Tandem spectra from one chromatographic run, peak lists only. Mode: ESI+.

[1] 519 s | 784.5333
very strong [>60%]	122.0970
medium [5-25%]	107.0750 123.0947 124.0862 495.2687 607.3969
weak [<5%]	106.0667 125.1084 301.1717 361.2123 362.9347 439.1968 496.2779 551.3308 552.3332 608.3904 663.4407 685.4503

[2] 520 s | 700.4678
very strong [>60%]	700.4780
strong [25-60%]	256.1346 320.1490 528.3226 640.4552
medium [5-25%]	158.9639 165.0540 173.0586 201.1273 226.9501 229.1338 246.1503 274.1449 302.1389 311.2929 416.2082 588.3607 641.4556

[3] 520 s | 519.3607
very strong [>60%]	519.3633
strong [25-60%]	407.2416
medium [5-25%]	107.9687 112.0781 184.8802 217.1066 222.9105 226.9492 249.1138 252.8724 267.0064 295.1156 298.3357 332.8062 363.1888 408.2431 482.5733 517.3710

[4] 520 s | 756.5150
very strong [>60%]	685.4363 686.4429
strong [25-60%]	226.9552 229.1416 584.3898 687.4443 704.4499
medium [5-25%]	95.0686 173.0858 256.1367 265.9641 284.1288 320.1527 533.3083 643.3432 685.5298 696.5110 697.5079

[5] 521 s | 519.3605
very strong [>60%]	407.2424 519.3664
strong [25-60%]	408.2451
medium [5-25%]	145.8987 295.1201 333.1661 334.1841 377.1736 381.2975 406.7072 409.2390 435.2124 476.3592 480.3640 488.3708 517.3768
weak [<5%]	184.8959 303.2169

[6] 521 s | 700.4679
very strong [>60%]	700.4763
strong [25-60%]	320.1483 321.1620 640.4582 641.4615
medium [5-25%]	150.0947 158.9636 167.9093 256.1399 274.1425 302.1410 335.1636 416.2098 528.3267 529.3318 589.3438 685.4512 697.4606

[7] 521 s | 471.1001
very strong [>60%]	172.1167
strong [25-60%]	116.0539
medium [5-25%]	126.8914 128.1388 141.0521 158.9587 171.9985 173.1096 174.1088 182.8913 185.8783 199.0326 215.0939 226.1765 246.1668 269.9646 329.1061 469.3264

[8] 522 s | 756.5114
very strong [>60%]	685.4439
strong [25-60%]	256.1339 320.1519 472.2553 686.4385 687.4428
medium [5-25%]	143.0066 161.0609 175.9573 228.1451 247.1514 303.1337 413.9417 617.6575 640.9684 696.5001 696.5391 753.5183

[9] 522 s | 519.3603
very strong [>60%]	519.3646
strong [25-60%]	407.2369
medium [5-25%]	129.9912 149.0771 181.1190 191.0499 219.8102 295.1204 296.1193 382.3046 385.2133 398.4425 408.2464 409.2656 429.2455 475.2606 488.2523 517.3707

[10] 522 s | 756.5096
very strong [>60%]	320.1519 685.4374
strong [25-60%]	197.9754 219.1291 246.1542 302.1384 321.1711 361.1513 495.2759 533.2858 584.4080 585.3878 686.4401 687.4578 696.5067 697.5263 703.4208 755.0039

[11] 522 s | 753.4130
very strong [>60%]	685.4334
strong [25-60%]	226.9564 686.4349
medium [5-25%]	132.0775 135.0123 150.1288 158.9670 246.1448 257.9172 288.1455 317.2134 320.1505 321.1497 487.3204 501.3233 552.3295 570.7226 711.3922

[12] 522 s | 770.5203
very strong [>60%]	108.0817
strong [25-60%]	109.0791 226.9793
medium [5-25%]	158.9713 226.9499 227.9549 228.9537 265.9669 332.1713 345.2106 439.2037 441.2161 441.2495 496.2652 519.3594 607.3961 660.4586 685.4487

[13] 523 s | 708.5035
very strong [>60%]	495.2671 551.3239 705.4809
strong [25-60%]	155.9691 284.2599 287.2509 295.1269 355.9504 437.8737 439.1995 439.2742 440.2070 453.1776 496.0631 580.3725 607.3851 608.3940 687.4726

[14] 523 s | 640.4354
very strong [>60%]	273.1328 283.2629 311.2979
strong [25-60%]	177.0916 179.0651 184.8885 197.9698 243.0911 243.9452 244.1162 265.9604 301.2168 309.2911 311.0297 400.3199 488.3315 637.4156 638.6388

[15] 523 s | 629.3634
very strong [>60%]	629.3723
strong [25-60%]	563.3704 564.3878 626.4263
medium [5-25%]	126.9765 150.9811 156.9927 232.1298 246.8979 267.9669 335.1743 357.1267 478.4159 519.3957 603.3323 626.3290 627.4502 627.5816

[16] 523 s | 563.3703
very strong [>60%]	563.3719
strong [25-60%]	561.4008
medium [5-25%]	136.1360 184.8831 199.1252 216.9338 252.8884 282.2785 295.0995 304.1788 328.3337 357.0816 384.1671 532.8676 546.4142 560.3649 561.3468 561.5450

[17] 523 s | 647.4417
very strong [>60%]	647.4481
strong [25-60%]	158.9641 240.9663 423.1984 535.3297 645.4919
medium [5-25%]	133.9807 157.0249 196.1008 226.9647 252.8696 411.1363 425.1977 451.8822 479.3134 518.3170 527.4009 595.6915

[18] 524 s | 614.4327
very strong [>60%]	614.4380
strong [25-60%]	502.3146
medium [5-25%]	243.9453 255.2386 260.0120 265.9638 283.2634 312.8614 357.0668 371.1677 372.1807 390.1860 451.2478 502.3815 503.3224 531.3804 611.4110 611.8986

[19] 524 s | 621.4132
very strong [>60%]	621.4186
medium [5-25%]	119.0852 143.0995 165.0909 226.9507 228.9689 239.0858 295.1476 310.3388 333.1844 340.3561 361.2310 373.0797 449.3093 453.2032 507.2838 532.3351 619.4196

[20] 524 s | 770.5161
very strong [>60%]	108.0810
strong [25-60%]	109.0775 226.9550
medium [5-25%]	107.0721 107.8602 108.1066 110.0803 158.9640 172.0376 286.8330 328.1284 473.8431 495.2791 685.4397 685.8643 725.3483 726.4047 728.3907

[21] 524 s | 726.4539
very strong [>60%]	685.4366
strong [25-60%]	686.4404
medium [5-25%]	687.4438
weak [<5%]	688.4456

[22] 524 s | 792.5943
very strong [>60%]	130.1604
strong [25-60%]	789.5421
medium [5-25%]	161.0609 208.0649 226.9586 261.0690 281.9394 389.0238 391.1741 455.3200 459.7903 496.2767 607.3873 621.3483 732.5273 757.0452 784.7964 790.5844

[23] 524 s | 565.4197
very strong [>60%]	158.9641 563.3787 565.4251
strong [25-60%]	206.1144 226.9519 562.3965
medium [5-25%]	216.9251 240.9516 267.2733 282.2771 352.8146 378.2683 496.2452 520.5897 534.3345 534.9098 562.5173 563.4436

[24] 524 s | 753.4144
very strong [>60%]	685.4333 686.4457
strong [25-60%]	226.9519 256.1373 274.1389 383.1406 584.3903 644.4011
medium [5-25%]	271.1531 283.2643 387.2279 430.9339 495.2924 541.3922 543.8448 710.4291 712.3837 751.5011

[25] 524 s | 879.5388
very strong [>60%]	217.1064
medium [5-25%]	148.9654 157.8515 157.9465 158.9619 172.1172 213.1436 215.1549 217.0482 220.1097 226.9492 227.1924 227.9490 320.8575 333.9483 351.9030 435.2458 592.2426

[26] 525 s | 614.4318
very strong [>60%]	614.4403
strong [25-60%]	390.1887 502.3165
medium [5-25%]	135.0055 161.0585 214.9655 226.9543 255.2359 283.0467 284.2836 311.3014 392.8410 418.1884 502.3917 503.3243 528.8967 532.3674 612.4058

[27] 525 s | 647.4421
very strong [>60%]	647.4436
strong [25-60%]	535.3302 645.4924
medium [5-25%]	129.9944 133.9784 158.9708 209.8487 242.9680 277.1773 281.9862 316.2538 342.8741 423.2023 439.1327 446.3526 536.3398 543.3484 644.4521

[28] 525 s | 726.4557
very strong [>60%]	685.4378
strong [25-60%]	686.4391
medium [5-25%]	687.4434
weak [<5%]	688.4509

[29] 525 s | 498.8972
very strong [>60%]	122.0927 165.1304 193.0027 199.1254 226.9416 226.9645 251.1634 287.0320 297.3263 390.2481 400.3043 437.1414 495.5628 497.2750 497.3189
strong [25-60%]	142.9400 212.2022 393.1014

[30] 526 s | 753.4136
very strong [>60%]	685.4363 686.4475
strong [25-60%]	235.1235 265.9664 292.1667 320.1465 473.2642 532.2722 619.6033 696.5096 711.3521 749.5187 750.6899
medium [5-25%]	135.0037 153.1459 180.0947 279.1757 673.4840

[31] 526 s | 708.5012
very strong [>60%]	439.2049 495.2690 551.3230 705.4286 705.5148
strong [25-60%]	147.1177 160.9802 218.1493 226.9511 265.9644 335.2256 377.1312 406.4603 522.8401 552.3353 591.3832 608.3824 706.5235

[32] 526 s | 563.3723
very strong [>60%]	563.3781
strong [25-60%]	158.9670 561.4162
medium [5-25%]	226.9521 243.8521 281.2848 293.8702 301.0893 310.3118 372.2921 433.0976 435.2500 488.3231 502.8156 560.3870 560.5261 561.3859 561.4774

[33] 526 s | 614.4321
very strong [>60%]	614.4378
strong [25-60%]	390.1912 502.3097
medium [5-25%]	122.1013 129.8431 129.9931 150.9786 170.9610 184.8976 214.9740 247.9247 329.2466 343.1906 387.2354 389.0509 391.1934 576.8773 611.8537

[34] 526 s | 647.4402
very strong [>60%]	535.3228 647.4486
strong [25-60%]	215.0207 226.9492 319.3224 355.7513 361.9497 613.3956 644.5809 645.4918
medium [5-25%]	158.9674 175.9463 265.9960 271.0840 311.0813 371.1750 386.2099 645.4095

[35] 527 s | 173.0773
very strong [>60%]	145.0781 159.0890
strong [25-60%]	115.0496 143.0779 144.0843 146.0922 154.0708 156.0816 158.0970 160.1049

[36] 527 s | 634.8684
very strong [>60%]	158.9651 226.9564
strong [25-60%]	122.0947 163.1184 217.0480 222.9908 243.9296 245.9699 278.0326 310.2774 311.3002 349.1006 478.2939 509.3610 563.4145 565.4226 598.3023 631.4579

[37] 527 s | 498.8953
very strong [>60%]	158.9653 184.8843
strong [25-60%]	115.0774 139.0546 165.1276 191.0910 196.0059 204.0932 209.0161 260.1177 285.0187 285.7214 363.2686 373.2601 428.3345 444.2689 496.3348 497.3715

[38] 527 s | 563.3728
very strong [>60%]	563.3801
strong [25-60%]	561.4003
medium [5-25%]	156.9848 158.9614 178.9292 226.9518 266.1031 281.2833 296.0986 334.0710 334.6898 371.1674 458.6553 515.6555 558.5632 560.4323 560.5027 560.8705

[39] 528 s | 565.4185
very strong [>60%]	226.9561 563.3774
strong [25-60%]	158.9648 371.1674
medium [5-25%]	129.9883 189.0659 242.9482 281.2944 282.2840 283.2852 296.3041 304.9763 341.0833 381.3244 477.1715 498.8418 562.3721 562.8945

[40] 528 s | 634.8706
very strong [>60%]	226.9498
strong [25-60%]	311.2894 632.4263
medium [5-25%]	102.1278 129.9905 158.9632 202.9858 249.8747 283.2605 311.3140 326.3063 381.1068 496.5418 552.4462 556.8805 565.4253 631.4497 633.1663

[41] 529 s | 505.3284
very strong [>60%]	505.3346
strong [25-60%]	107.9676 128.9488 138.0820 226.9672 252.8693 333.1659 437.2740 502.3839 503.2033 503.3564
medium [5-25%]	129.9905 196.0644 214.9653 367.1864 371.1711 435.2578 489.3742

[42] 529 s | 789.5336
very strong [>60%]	130.1584 226.9538 789.5428
strong [25-60%]	107.9656 122.0749 122.0956 123.1018 124.0887 161.0810 189.0982 260.1338 279.1111 357.1658 424.2744 552.3339 618.4141 674.4701 787.5424

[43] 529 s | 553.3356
very strong [>60%]	497.2811
strong [25-60%]	441.2153 550.6248
medium [5-25%]	110.0374 129.9884 153.0499 216.9252 226.9465 309.1288 311.2868 313.1819 441.3419 442.2205 498.2789 499.2878 513.4214 551.3644 551.6329

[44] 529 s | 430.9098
very strong [>60%]	158.9689 311.2909 429.3272
strong [25-60%]	120.0014 123.0865 126.8309 137.1345 180.1241 184.8886 226.9510 233.8008 258.0357 289.1467 295.0895 312.3045
medium [5-25%]	428.3103 428.3680

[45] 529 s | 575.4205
very strong [>60%]	575.4260
strong [25-60%]	463.3038 573.3936 573.4484
medium [5-25%]	102.1159 129.9828 197.9671 201.1160 215.1348 229.1105 285.8496 302.2300 308.1117 357.1459 371.1674 373.1490 409.1452 507.2661

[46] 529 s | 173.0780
very strong [>60%]	158.0863 159.0968
strong [25-60%]	127.0529 130.0769 145.0753 145.0969 146.0598 146.0767 155.0576 156.0761 157.0898 158.1042 160.1152
medium [5-25%]	158.0617 159.8710

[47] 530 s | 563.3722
very strong [>60%]	561.4026 563.3787
strong [25-60%]	158.9640 226.9489 282.2786
medium [5-25%]	201.1612 235.0594 276.1743 350.2920 366.1959 371.1678 460.4821 488.5651 540.2630 549.1911 559.3733 560.4706 561.5455

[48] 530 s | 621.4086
very strong [>60%]	340.3624 618.4184 619.4290
strong [25-60%]	108.9648 158.9635 168.1131 200.1184 218.2081 221.9758 281.1813 306.0760 309.0744 312.3090 385.1316 430.8514 514.3824 564.6768 618.6194

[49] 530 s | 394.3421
very strong [>60%]	134.0925
strong [25-60%]	120.9911 130.1246 135.0101 149.0286 150.0289 236.1409 242.1550 295.1271 308.2318 322.2537 323.2579 337.2512 375.2320 377.2974 379.3025 392.1589 392.2259

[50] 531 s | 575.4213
very strong [>60%]	575.4277
strong [25-60%]	463.3075
medium [5-25%]	155.0705 158.9669 203.1050 205.1271 207.1729 216.1342 250.7754 291.8841 293.0414 333.1644 351.1839 464.3133 572.3880 573.3881 573.4418 573.5389

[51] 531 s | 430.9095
very strong [>60%]	311.2929 312.3017
strong [25-60%]	158.9644 184.8960 226.9635 235.1721 256.0125 326.7200 385.1390
medium [5-25%]	223.2466 223.7881 247.2452 294.2249 298.1606 299.0548 384.1710 412.3234 429.3180

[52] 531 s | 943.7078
very strong [>60%]	943.7161
strong [25-60%]	226.9516 270.9760 831.5958 832.6000
medium [5-25%]	105.0713 158.9611 421.1686 438.8905 607.3450 609.5029 621.7994 653.3170 701.4531 719.4974 843.9119 907.6788 940.9031

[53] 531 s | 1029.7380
very strong [>60%]	226.9529 243.9432 351.1125 857.6212 1029.7454
strong [25-60%]	215.1113 220.1468 260.9402 261.1111 265.9713 278.1887 287.0917 297.8857 333.0939 350.9402 510.3741 587.5485 805.4974

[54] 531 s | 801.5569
very strong [>60%]	136.1136 226.9480 801.5688
strong [25-60%]	129.9875 204.9643 217.1097 222.9314 243.8488 243.9409 257.0453 288.1523 359.0400 359.0664 401.1965 468.1067 469.3219 474.9699 797.5825

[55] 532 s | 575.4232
very strong [>60%]	575.4294
strong [25-60%]	463.3041
medium [5-25%]	129.9874 161.1188 173.1094 216.9219 231.0907 235.1140 287.1461 319.3045 335.1194 351.1739 372.1661 375.8793 408.9714 464.2962 573.3092 573.4037

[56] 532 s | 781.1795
very strong [>60%]	781.1852
strong [25-60%]	226.9515 779.5274
medium [5-25%]	122.0994 158.9621 216.9221 227.1441 243.9436 265.9611 284.8204 315.1428 358.1503 372.0953 387.1804 403.2399 427.1817 469.9297 778.5242

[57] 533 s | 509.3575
very strong [>60%]	507.3173
strong [25-60%]	129.9882 153.1260 172.1117 175.1027 184.9046 237.8410 245.1745 299.9950 397.7870 442.3159 469.3153 473.2837 494.2160 506.3467
medium [5-25%]	371.1650 443.3337 488.3663

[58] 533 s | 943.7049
very strong [>60%]	943.7174
strong [25-60%]	265.9624 719.4601 831.5939
medium [5-25%]	129.9868 190.9177 226.9516 401.9446 471.2941 498.9039 505.8855 584.9024 606.9206 832.5817 832.6178 833.6223 940.6699 941.7463

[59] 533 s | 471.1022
very strong [>60%]	116.0540 172.1165 173.1218
strong [25-60%]	469.3278
medium [5-25%]	117.0452 118.0464 123.0841 128.1476 184.8910 200.0650 208.0854 218.8932 312.3277 329.2572 346.2464 369.2025 395.1711 397.3304

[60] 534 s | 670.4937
very strong [>60%]	670.4957
strong [25-60%]	283.2615 311.2992
medium [5-25%]	129.9869 132.9916 233.1738 284.2712 312.2993 329.2428 335.1411 397.8503 399.8616 440.9563 446.2542 558.3672 666.7795 668.4226 668.5925

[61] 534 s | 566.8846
very strong [>60%]	158.9636
strong [25-60%]	129.9859 141.1535 153.0570 184.8882 226.9515 243.0814 243.1125 247.8963 282.2759 283.2705 310.3060 563.3896 564.3900
medium [5-25%]	107.9634 171.1457 189.0466 197.1862

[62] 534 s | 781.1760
very strong [>60%]	781.1714
strong [25-60%]	122.0972 329.1633 359.0660 371.1977 778.6021 779.5253
medium [5-25%]	158.9631 173.1224 239.9697 269.1407 387.1371 399.8456 408.8988 431.0943 442.9229 522.3112 585.5328

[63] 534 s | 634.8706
very strong [>60%]	158.9641 226.9525 311.2946
strong [25-60%]	163.0521 171.1066 265.9770 289.8878 292.9661 310.3242 313.1742 322.2488 354.3297 362.9210 376.2690 381.2235 632.3447 632.5399 632.9441

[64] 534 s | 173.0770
very strong [>60%]	146.0908 156.0824 159.0883
strong [25-60%]	131.0711 132.0682 144.0818 145.0738 157.0815 160.0999
medium [5-25%]	146.1582

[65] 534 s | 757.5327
very strong [>60%]	757.5390
strong [25-60%]	106.9483 137.0154 172.1183 173.0569 185.0913 197.9705 226.9478 227.1830 264.9289 284.2730 321.1244 381.3124 401.9378 473.0281 533.2713 636.5809 695.4979

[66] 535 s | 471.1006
very strong [>60%]	172.1147
strong [25-60%]	116.0507 128.1430 197.9751 204.0895 469.3794
medium [5-25%]	114.0377 129.9867 158.0538 173.0726 173.1161 268.9774 269.1244 282.1958 302.1775 311.3242 329.1958 471.0994

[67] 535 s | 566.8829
very strong [>60%]	226.9519
strong [25-60%]	107.0574 158.9656 240.9233 251.2670 310.3174 328.3416 422.7175 550.4359 564.3864
medium [5-25%]	159.9713 239.1410 260.9431 263.1598 267.2664 353.7080 397.2391 563.5221

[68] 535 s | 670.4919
very strong [>60%]	670.4982
strong [25-60%]	283.2606 311.2944 334.1302 558.3686
medium [5-25%]	128.9584 163.9403 226.9536 230.9332 288.2668 312.2973 334.1729 439.1526 446.2446 494.7822 543.4942 547.9592 559.3849

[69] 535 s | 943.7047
very strong [>60%]	226.9507 719.4606 720.4748 831.6062 832.6099
strong [25-60%]	182.8964 243.9497 265.9660 295.2564 362.9305 437.8647 656.4740 671.4387 701.4541 781.1693 791.2760 831.5931 929.8963

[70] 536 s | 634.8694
very strong [>60%]	158.9639 226.9496
strong [25-60%]	184.8882 282.2783 283.2619
medium [5-25%]	182.9071 227.0870 259.0048 311.2899 354.3484 411.8460 430.9124 463.3641 472.1843 564.3871 599.8655 629.9945 631.5341

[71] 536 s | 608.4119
very strong [>60%]	608.4202
medium [5-25%]	107.9737 140.9644 158.9637 163.9429 216.9217 226.9550 234.8941 252.8627 282.2797 283.2591 309.2907 336.0855 591.2489 604.8773 605.4277 606.4186 606.8953

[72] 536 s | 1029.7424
very strong [>60%]	226.9518 1029.7557
strong [25-60%]	158.9634 228.9684 243.9321 259.0943 260.1110 265.9594 305.1025 351.1138 362.9295 392.3157 735.8221 746.5604 857.6133 969.7671 970.7451 1026.7474

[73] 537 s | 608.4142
very strong [>60%]	226.9542 335.0711 576.3792 605.4178
strong [25-60%]	106.0055 129.9846 147.0641 158.9683 255.2359 282.2728 283.2645 310.3282 311.3062 316.0457 323.0529 537.3922 565.2596 606.4238

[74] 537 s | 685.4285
very strong [>60%]	685.4333
medium [5-25%]	135.0051 149.0403 158.9596 226.9608 243.9459 292.9692 298.2802 311.3029 407.1977 419.2501 430.9120 460.9035 549.1334 577.3851 646.0660 653.2900 683.4263

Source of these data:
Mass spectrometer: maXis
This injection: run type: standard; method: Bruker maXis qTOF, positive ESI, C18 reversed phase LC-MS/MS; material: natural product library compound MLS000863593
Project: NIH Natural Products Library
